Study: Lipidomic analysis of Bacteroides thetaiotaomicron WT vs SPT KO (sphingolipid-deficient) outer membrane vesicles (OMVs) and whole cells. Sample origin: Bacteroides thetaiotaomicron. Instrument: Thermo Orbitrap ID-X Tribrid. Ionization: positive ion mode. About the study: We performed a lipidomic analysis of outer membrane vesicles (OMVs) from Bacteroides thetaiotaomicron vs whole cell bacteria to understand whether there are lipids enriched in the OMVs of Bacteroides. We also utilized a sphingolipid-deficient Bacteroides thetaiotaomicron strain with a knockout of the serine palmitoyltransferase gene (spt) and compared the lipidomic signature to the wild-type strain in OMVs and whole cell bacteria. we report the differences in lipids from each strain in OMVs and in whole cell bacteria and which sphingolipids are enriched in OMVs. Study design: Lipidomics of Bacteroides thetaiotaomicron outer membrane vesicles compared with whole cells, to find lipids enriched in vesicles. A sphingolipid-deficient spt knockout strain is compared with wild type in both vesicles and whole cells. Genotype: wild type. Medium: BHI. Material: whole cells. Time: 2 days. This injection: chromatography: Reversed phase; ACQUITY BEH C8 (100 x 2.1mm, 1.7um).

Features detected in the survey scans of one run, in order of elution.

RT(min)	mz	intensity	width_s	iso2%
7.43	666.940	1.1e5	3	-
7.43	1373.392	1.1e5	3	-
7.43	350.175	1.1e5	3	-
7.43	1059.163	1.0e5	3	-
7.43	1384.382	1.0e5	3	-
7.43	981.615	9.9e4	2	-
7.43	1034.582	9.8e4	2	-
7.43	1003.094	9.7e4	2	-
7.43	1037.088	8.3e4	3	-
7.43	1392.866	8.0e4	2	-
7.43	1294.925	8.0e4	2	-
7.43	1321.797	7.8e4	2	-
7.43	1457.933	7.5e4	3	-
7.43	719.428	7.5e4	4	-
7.43	894.308	6.7e4	4	-
7.44	720.517	3.2e5	3	-
7.44	985.109	2.7e5	3	-
7.44	982.101	2.2e5	3	-
7.44	1303.810	1.9e5	3	-
7.44	810.382	1.6e5	4	-
7.44	660.894	1.5e5	2	-
7.44	977.127	1.4e5	3	-
7.44	586.504	1.3e5	12	-
7.44	1016.094	1.2e5	3	-
7.44	797.369	1.2e5	4	-
7.44	967.169	1.1e5	2	-
7.44	625.479	1.1e5	6	-
7.44	728.881	9.9e4	2	-
7.44	1000.086	9.7e4	2	-
7.44	742.500	9.4e4	3	-
7.44	872.353	9.2e4	5	-
7.44	977.659	7.6e4	2	-
7.44	1286.842	7.5e4	2	-
7.44	696.367	6.7e4	4	-
7.44	688.454	6.5e4	2	-
7.44	650.512	3.4e5	6	-
7.44	1307.821	1.7e5	3	-
7.44	791.353	1.5e5	4	-
7.44	734.396	1.2e5	4	-
7.44	1062.171	1.1e5	3	-
7.44	1026.160	1.0e5	5	-
7.44	689.455	1.0e5	4	-
7.44	712.371	9.2e4	3	-
7.44	988.620	9.2e4	3	-
7.44	271.227	7.2e4	6	-
7.44	1365.408	6.6e4	3	-
7.45	605.450	1.6e5	3	-
7.45	702.214	1.5e5	3	-
7.45	746.367	8.6e4	3	-
7.45	735.888	7.6e4	3	-
7.45	1047.640	7.3e4	5	-
7.46	593.475	1.6e5	6	-
7.46	751.452	1.1e5	5	-
7.46	769.441	9.1e4	8	-
7.46	1058.631	6.9e4	4	-
7.46	488.431	4.0e5	3	-
7.46	1036.649	9.7e4	5	-
7.46	967.458	6.7e4	5	-
7.47	285.242	2.0e5	3	-
7.47	754.907	1.6e5	5	-
7.47	1428.871	1.3e5	4	-
7.47	243.196	1.2e5	3	-
7.47	1025.657	1.1e5	5	-
7.47	553.483	9.7e4	6	-
7.47	1113.711	6.8e4	2	-
7.47	471.405	6.8e4	3	-
7.48	538.520	2.4e5	10	-
7.48	803.493	2.3e5	5	-
7.48	825.475	1.5e5	6	-
7.48	743.916	1.3e5	4	-
7.48	1217.196	8.5e4	4	-
7.48	842.959	8.5e4	7	-
7.48	1124.701	7.7e4	4	-
7.48	1187.733	6.6e4	4	-
7.48	714.939	3.8e5	5	-
7.48	671.532	2.1e5	2	-
7.48	813.983	2.0e5	5	-
7.48	551.428	1.8e5	5	-
7.48	811.445	1.6e5	4	-
7.48	645.484	1.6e5	3	-
7.48	821.965	1.5e5	6	-
7.48	572.525	1.4e5	2	-
7.48	667.466	1.3e5	5	-
7.48	1203.166	1.1e5	3	-
7.48	734.533	1.0e5	3	-
7.48	1121.161	9.9e4	3	-
7.48	700.453	8.5e4	3	-
7.48	647.461	8.3e4	3	-
7.48	461.363	7.5e4	10	-
7.49	630.505	4.3e5	5	10
7.49	807.935	2.9e5	3	-
7.49	725.930	1.7e5	5	-
7.49	1234.916	1.6e5	3	28
7.49	938.395	1.4e5	5	-
7.49	866.471	1.3e5	5	46
7.49	299.258	1.2e5	4	-
7.49	1434.887	1.2e5	4	-
7.49	546.473	1.2e5	3	-
7.49	1183.690	1.1e5	3	-
7.49	1172.700	1.0e5	3	-
